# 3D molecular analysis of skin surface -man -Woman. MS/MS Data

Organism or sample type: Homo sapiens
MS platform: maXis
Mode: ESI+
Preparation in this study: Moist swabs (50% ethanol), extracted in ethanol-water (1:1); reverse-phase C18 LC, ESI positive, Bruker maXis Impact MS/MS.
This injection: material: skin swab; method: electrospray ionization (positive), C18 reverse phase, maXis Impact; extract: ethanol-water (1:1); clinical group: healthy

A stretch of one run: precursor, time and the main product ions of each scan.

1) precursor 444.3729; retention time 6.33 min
m/z, Intensity
100.1129, 0.124
192.1415, 0.106
205.1588, 0.132
227.1211, 0.114
250.1117, 0.104
288.0825, 0.114
339.0458, 0.119
357.1547, 0.111
371.3035, 0.145
444.3673, 1.000

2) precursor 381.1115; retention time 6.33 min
m/z, Intensity
119.0834, 0.647
135.0521, 0.721
249.1903, 0.765
274.1018, 0.676
322.3062, 1.000
323.3091, 0.706
339.1484, 0.676
358.7137, 0.559
363.3084, 0.647
381.1060, 0.559

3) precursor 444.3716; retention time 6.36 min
m/z, Intensity
121.1009, 0.291
191.1163, 0.319
241.1963, 0.298
243.1258, 0.277
248.2452, 0.284
255.0841, 0.277
424.3625, 0.390
431.3158, 0.291
442.3601, 0.326
444.3658, 1.000

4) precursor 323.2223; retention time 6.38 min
m/z, Intensity
95.0876, 0.890
187.1181, 0.945
189.1027, 0.636
266.1828, 0.781
277.2021, 0.636
287.7151, 0.709
297.0226, 0.673
316.7478, 0.836
317.8043, 1.000
321.2086, 0.781

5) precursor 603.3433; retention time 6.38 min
m/z, Intensity
121.1013, 0.407
157.1030, 0.307
317.1588, 0.371
347.1869, 0.350
365.1357, 0.386
485.0950, 0.371
503.3284, 0.329
600.8230, 0.307
601.3656, 0.357
603.3380, 1.000

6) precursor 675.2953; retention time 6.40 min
m/z, Intensity
149.1361, 0.216
223.0603, 0.176
225.1549, 0.293
260.0324, 0.190
274.9859, 0.198
330.3375, 0.289
337.0976, 0.275
365.1347, 1.000
366.1863, 0.183
521.1611, 0.201

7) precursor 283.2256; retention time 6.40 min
m/z, Intensity
95.0798, 0.836
125.0579, 1.000
132.0415, 1.000
184.2107, 1.000
226.2194, 0.873
243.0302, 0.782
247.1588, 0.891
265.2060, 0.800
281.1700, 0.800
281.2292, 0.727

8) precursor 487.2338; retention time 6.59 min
m/z, Intensity
107.0786, 0.093
121.0133, 0.101
136.9228, 0.123
275.1935, 0.110
323.1944, 0.108
365.1471, 0.131
446.2032, 0.097
484.3575, 0.095
485.2881, 0.101
487.2312, 1.000

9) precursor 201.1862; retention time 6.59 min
m/z, Intensity
78.9571, 0.339
104.0785, 0.261
115.9913, 0.409
159.1348, 0.374
163.1520, 0.652
181.1571, 0.304
201.1885, 1.000

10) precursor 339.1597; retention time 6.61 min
m/z, Intensity
142.9361, 0.083
143.9369, 0.076
149.8223, 0.102
163.0810, 0.138
201.9898, 0.083
222.1218, 0.083
266.2148, 0.078
281.2224, 0.080
337.1076, 0.293
339.1576, 1.000

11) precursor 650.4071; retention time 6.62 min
m/z, Intensity
184.0701, 0.073
226.1205, 0.086
251.1801, 0.105
269.1749, 0.078
339.1538, 0.144
365.1370, 1.000
365.1942, 0.078
366.1366, 0.231
584.3671, 0.076
647.0296, 0.076

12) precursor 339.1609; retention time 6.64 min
m/z, Intensity
142.9370, 0.712
145.8555, 0.288
163.0678, 0.329
248.1728, 0.308
257.1493, 0.294
263.2284, 0.315
301.1421, 0.377
320.2487, 0.377
337.1035, 1.000
337.2773, 0.342

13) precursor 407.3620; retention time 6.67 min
m/z, Intensity
157.1051, 0.104
169.1008, 0.127
199.2185, 0.114
259.1598, 0.136
269.1485, 0.127
309.2468, 0.131
339.1485, 0.201
340.1553, 0.114
371.1001, 0.107
407.3598, 1.000

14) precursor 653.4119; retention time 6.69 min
m/z, Intensity
142.9429, 0.605
184.0728, 0.259
248.1735, 0.276
357.1324, 0.239
442.7586, 0.300
574.3655, 0.226
650.4157, 0.235
650.4622, 0.342
650.8886, 0.436
653.4033, 1.000

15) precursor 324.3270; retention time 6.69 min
m/z, Intensity
97.0951, 0.127
135.0430, 0.132
157.0977, 0.119
161.0953, 0.138
163.1521, 0.122
206.1580, 0.124
209.1235, 0.148
236.0989, 0.130
322.2390, 0.204
324.3264, 1.000

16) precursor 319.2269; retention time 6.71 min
m/z, Intensity
88.9876, 0.186
137.1349, 0.225
253.2377, 0.203
267.1378, 0.203
285.1544, 0.264
301.2181, 0.173
302.2138, 0.165
303.2319, 0.165
317.2016, 0.463
319.2253, 1.000

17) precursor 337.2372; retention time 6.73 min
m/z, Intensity
111.1179, 0.209
121.0333, 0.205
156.8860, 0.205
207.1056, 0.175
224.1348, 0.175
247.1402, 0.184
293.2101, 0.201
326.0712, 0.188
335.2184, 0.393
337.2337, 1.000

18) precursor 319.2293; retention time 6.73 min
m/z, Intensity
121.1012, 0.224
217.1900, 0.214
247.2403, 0.162
274.1517, 0.109
301.2083, 0.195
316.8397, 0.157
317.1657, 0.329
317.2118, 0.176
317.7048, 0.167
319.2249, 1.000

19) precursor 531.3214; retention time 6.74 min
m/z, Intensity
157.0930, 0.937
177.1152, 0.825
187.1289, 0.794
362.1681, 0.825
386.2127, 0.698
443.2703, 0.873
451.3656, 0.683
452.3617, 0.825
489.9553, 0.667
529.3527, 1.000

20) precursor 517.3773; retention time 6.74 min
m/z, Intensity
78.9661, 0.422
275.1281, 0.396
322.3048, 0.388
421.2003, 0.371
449.3588, 0.371
457.3343, 0.466
499.3574, 0.405
515.3094, 0.483
515.3762, 0.595
517.3740, 1.000

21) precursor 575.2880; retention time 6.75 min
m/z, Intensity
175.1062, 0.113
237.0847, 0.130
250.1497, 0.139
293.1246, 0.115
441.2983, 0.126
459.3365, 0.106
495.4003, 0.119
541.8592, 0.117
573.3764, 0.126
575.2817, 1.000

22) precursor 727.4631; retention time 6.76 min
m/z, Intensity
142.0543, 0.213
199.0932, 0.270
227.1213, 0.181
442.2522, 0.227
479.2380, 0.213
641.3613, 0.255
642.3198, 0.195
670.4300, 0.181
723.5441, 0.199
727.4631, 1.000

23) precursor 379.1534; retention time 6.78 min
m/z, Intensity
104.1394, 0.103
211.1256, 0.110
263.2095, 0.121
310.0945, 0.099
321.2332, 0.110
338.7930, 0.131
339.1494, 0.269
340.1597, 0.172
341.2556, 0.101
379.1510, 1.000

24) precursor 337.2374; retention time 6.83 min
m/z, Intensity
135.1189, 0.184
181.0468, 0.143
210.2468, 0.143
243.0695, 0.128
254.9120, 0.147
267.2639, 0.147
297.1892, 0.147
318.2569, 0.132
335.2186, 0.139
337.2342, 1.000

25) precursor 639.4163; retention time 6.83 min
m/z, Intensity
142.0656, 0.348
215.0849, 0.481
371.1682, 0.282
387.1502, 0.309
403.2531, 0.282
454.3320, 0.271
539.4137, 0.370
553.2963, 0.392
561.3889, 1.000
608.4399, 0.320

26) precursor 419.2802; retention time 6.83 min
m/z, Intensity
132.1004, 0.347
326.9184, 0.364
332.8759, 0.373
357.8989, 0.449
376.6834, 0.373
388.1965, 0.508
399.3219, 0.432
416.3726, 0.534
417.2886, 0.441
417.3699, 1.000

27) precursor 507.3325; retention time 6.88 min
m/z, Intensity
109.0920, 0.123
113.0500, 0.111
166.0836, 0.114
297.1832, 0.128
385.0121, 0.121
468.7988, 0.126
475.8172, 0.135
504.8377, 0.135
505.3033, 0.164
507.3290, 1.000

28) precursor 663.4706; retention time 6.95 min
m/z, Intensity
149.0966, 0.688
333.2065, 0.650
365.1476, 0.825
387.2559, 0.650
552.3503, 0.700
587.6282, 0.663
633.5153, 0.725
645.4942, 0.663
661.3849, 0.675
661.4310, 1.000

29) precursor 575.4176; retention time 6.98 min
m/z, Intensity
109.0962, 0.714
135.0797, 0.675
366.1359, 0.637
475.2975, 0.663
483.2188, 0.637
486.2907, 0.714
487.3051, 0.675
541.3484, 0.649
573.3414, 1.000
573.7634, 0.663

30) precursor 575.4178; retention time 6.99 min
m/z, Intensity
193.1195, 0.043
291.1651, 0.045
350.1818, 0.044
379.1998, 0.045
409.3566, 0.056
449.2317, 0.050
452.2403, 0.045
494.1755, 0.046
556.7534, 0.063
575.4139, 1.000

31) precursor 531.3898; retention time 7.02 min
m/z, Intensity
93.0777, 0.053
187.1585, 0.059
254.1283, 0.057
437.2681, 0.066
440.0360, 0.066
443.1855, 0.063
463.9244, 0.059
497.3080, 0.088
529.3538, 0.068
531.3881, 1.000

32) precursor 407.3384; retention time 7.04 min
m/z, Intensity
82.0731, 0.272
93.0121, 0.218
113.1321, 0.233
133.0867, 0.406
239.1486, 0.599
297.2333, 0.381
319.2873, 0.233
339.1765, 0.257
405.2519, 0.396
407.3346, 1.000

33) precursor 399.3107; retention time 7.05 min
m/z, Intensity
158.0265, 0.040
166.9640, 0.039
275.7443, 0.042
295.0484, 0.040
311.2939, 0.161
346.1546, 0.040
357.1535, 0.042
383.2943, 0.043
383.8049, 0.051
399.3080, 1.000

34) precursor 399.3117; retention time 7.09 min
m/z, Intensity
197.1367, 0.070
221.0846, 0.057
259.2430, 0.061
297.0081, 0.067
311.2905, 0.119
365.2836, 0.065
372.8428, 0.070
381.3146, 0.057
397.2781, 0.116
399.3081, 1.000

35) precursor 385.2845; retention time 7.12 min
m/z, Intensity
131.0025, 0.144
137.0204, 0.133
142.9398, 0.170
282.2907, 0.138
324.3270, 0.222
362.2121, 0.144
375.2944, 0.138
383.1798, 1.000
383.3494, 0.153
383.4021, 0.392

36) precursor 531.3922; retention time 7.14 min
m/z, Intensity
209.1372, 0.495
245.1407, 0.458
273.8442, 0.467
313.2139, 1.000
351.2542, 0.411
415.2761, 0.411
454.8712, 0.505
471.1362, 0.421
520.6278, 0.542
529.3456, 0.888

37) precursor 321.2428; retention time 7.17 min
m/z, Intensity
129.0512, 0.190
145.0831, 0.176
151.1167, 0.222
177.1349, 0.157
263.1964, 0.194
267.1577, 0.208
305.2493, 0.162
318.2761, 0.167
319.2071, 0.190
321.2396, 1.000

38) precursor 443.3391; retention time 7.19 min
m/z, Intensity
197.1343, 0.048
261.1378, 0.044
265.9846, 0.050
270.2211, 0.048
272.8811, 0.047
297.0739, 0.046
325.3084, 0.064
383.3237, 0.041
441.1903, 0.103
443.3347, 1.000

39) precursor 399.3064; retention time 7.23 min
m/z, Intensity
135.1123, 0.083
285.1792, 0.190
286.1804, 0.137
301.2249, 0.075
339.2510, 0.060
342.7352, 0.065
390.2866, 0.066
397.2667, 0.136
397.7654, 0.080
399.3076, 1.000

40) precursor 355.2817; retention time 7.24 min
m/z, Intensity
194.1579, 0.072
195.1409, 0.074
201.1645, 0.077
263.2335, 0.102
303.1867, 0.083
326.7358, 0.083
330.0974, 0.085
331.3136, 0.071
353.2740, 0.079
355.2798, 1.000

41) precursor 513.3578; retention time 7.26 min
m/z, Intensity
117.0914, 0.141
121.1030, 0.146
205.1928, 0.183
224.2117, 0.191
225.2201, 0.128
261.1403, 0.131
285.1766, 0.518
510.3504, 0.193
511.3316, 0.208
513.3524, 1.000

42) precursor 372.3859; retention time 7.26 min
m/z, Intensity
260.2405, 0.331
353.2046, 0.276
354.3697, 0.552
355.3775, 0.264
356.3724, 0.239
369.3115, 0.270
369.3880, 0.313
370.2339, 0.251
370.3820, 0.466
372.3821, 1.000

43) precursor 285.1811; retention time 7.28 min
m/z, Intensity
107.1340, 0.237
111.0378, 0.227
147.1154, 0.278
205.1898, 0.227
206.1946, 0.237
237.1637, 0.232
252.9237, 0.232
266.2596, 0.232
283.1609, 0.232
285.1792, 1.000

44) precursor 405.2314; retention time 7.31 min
m/z, Intensity
240.1616, 0.157
300.1269, 0.149
325.2697, 1.000
326.2753, 0.373
327.2800, 0.216
336.2892, 0.254
338.3052, 0.164
347.1779, 0.164
403.2895, 0.601
405.2256, 0.354

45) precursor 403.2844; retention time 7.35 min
m/z, Intensity
89.0138, 0.045
210.1204, 0.043
325.2272, 0.045
325.2701, 0.137
326.2729, 0.055
336.2904, 0.126
371.3016, 0.074
400.4294, 0.043
401.3095, 0.048
403.2810, 1.000

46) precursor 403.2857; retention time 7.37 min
m/z, Intensity
257.1919, 0.050
267.1657, 0.056
267.2481, 0.048
325.2672, 0.207
336.2845, 0.066
359.2941, 0.048
363.2929, 0.048
371.4182, 0.049
401.3247, 0.051
403.2814, 1.000

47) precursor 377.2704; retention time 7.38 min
m/z, Intensity
141.1280, 0.268
159.1171, 0.275
166.0886, 0.297
167.0596, 0.261
239.3021, 0.312
305.2103, 0.413
311.2519, 0.297
328.2231, 0.391
360.2530, 0.275
377.2679, 1.000

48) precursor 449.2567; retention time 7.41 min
m/z, Intensity
160.1307, 0.141
304.7553, 0.121
323.1481, 0.097
369.2979, 1.000
370.3002, 0.344
371.3038, 0.121
389.7089, 0.104
392.2709, 0.119
409.1993, 0.183
449.2607, 0.220

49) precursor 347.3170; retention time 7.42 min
m/z, Intensity
127.1475, 0.884
139.0035, 0.807
208.1746, 1.000
236.1232, 0.558
303.1799, 0.788
305.2384, 0.846
333.3055, 0.615
339.6801, 0.711
345.1567, 0.903
345.2344, 0.884

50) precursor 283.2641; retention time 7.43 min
m/z, Intensity
107.0827, 0.750
109.1044, 0.729
111.0842, 0.896
112.1165, 0.875
123.1178, 0.812
129.0894, 0.833
139.1138, 0.896
166.1683, 1.000
219.2080, 0.750
221.1646, 0.833

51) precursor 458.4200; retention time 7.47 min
m/z, Intensity
120.9302, 0.145
151.0746, 0.145
211.0678, 0.163
259.1150, 0.163
285.2653, 0.169
339.3611, 0.160
347.2751, 0.151
416.4135, 0.175
456.4003, 0.865
458.4160, 1.000

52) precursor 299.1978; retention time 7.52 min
m/z, Intensity
101.1151, 0.110
105.0759, 0.115
121.1054, 0.120
135.1160, 0.154
136.1182, 0.103
163.1622, 0.115
167.1472, 0.130
219.2104, 0.105
256.2373, 0.198
299.1943, 1.000

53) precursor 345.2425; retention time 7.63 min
m/z, Intensity
125.0980, 0.050
139.9368, 0.046
163.0754, 0.056
224.7937, 0.062
251.7420, 0.047
288.2788, 0.063
289.2902, 0.057
317.2258, 0.051
343.2333, 0.048
345.2401, 1.000

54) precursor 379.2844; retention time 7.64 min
m/z, Intensity
155.0490, 0.160
223.2179, 0.174
232.0718, 0.132
250.0828, 0.354
251.7641, 0.160
323.2558, 0.124
324.1905, 0.124
353.0146, 0.149
377.2541, 0.135
379.2821, 1.000

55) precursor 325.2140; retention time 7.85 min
m/z, Intensity
111.0799, 0.110
113.0965, 0.131
161.0967, 0.113
173.1389, 0.118
222.9262, 0.115
279.1599, 0.110
295.1930, 0.115
323.0907, 0.145
323.1516, 0.134
325.2105, 1.000

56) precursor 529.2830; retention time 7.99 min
m/z, Intensity
104.9959, 0.023
142.9391, 0.077
295.1645, 0.029
405.2908, 0.032
471.3126, 0.023
471.7794, 0.024
493.3417, 0.024
526.3495, 0.042
527.3462, 0.025
529.2761, 1.000

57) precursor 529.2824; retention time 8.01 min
m/z, Intensity
123.0403, 0.066
270.2465, 0.062
272.2559, 0.069
279.2294, 0.061
287.0122, 0.073
345.2745, 0.075
479.3533, 0.072
490.4868, 0.064
527.3217, 0.070
529.2767, 1.000

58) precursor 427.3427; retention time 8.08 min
m/z, Intensity
161.1340, 0.056
226.9583, 0.069
285.1738, 0.057
299.9302, 0.054
319.2094, 0.058
362.6553, 0.053
381.9593, 0.058
423.4767, 0.048
425.3195, 0.089
427.3389, 1.000

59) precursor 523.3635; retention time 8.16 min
m/z, Intensity
123.0799, 0.137
147.0863, 0.159
194.9042, 0.112
261.1398, 0.112
304.2300, 0.112
310.2234, 0.117
499.7643, 0.124
521.2834, 0.134
521.3392, 0.356
523.3585, 1.000

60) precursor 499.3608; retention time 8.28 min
m/z, Intensity
153.0037, 0.147
203.0605, 0.135
239.2400, 0.153
320.3031, 0.138
362.9219, 0.135
364.2920, 0.162
496.8273, 0.135
497.3572, 0.648
497.7971, 0.150
499.3595, 1.000
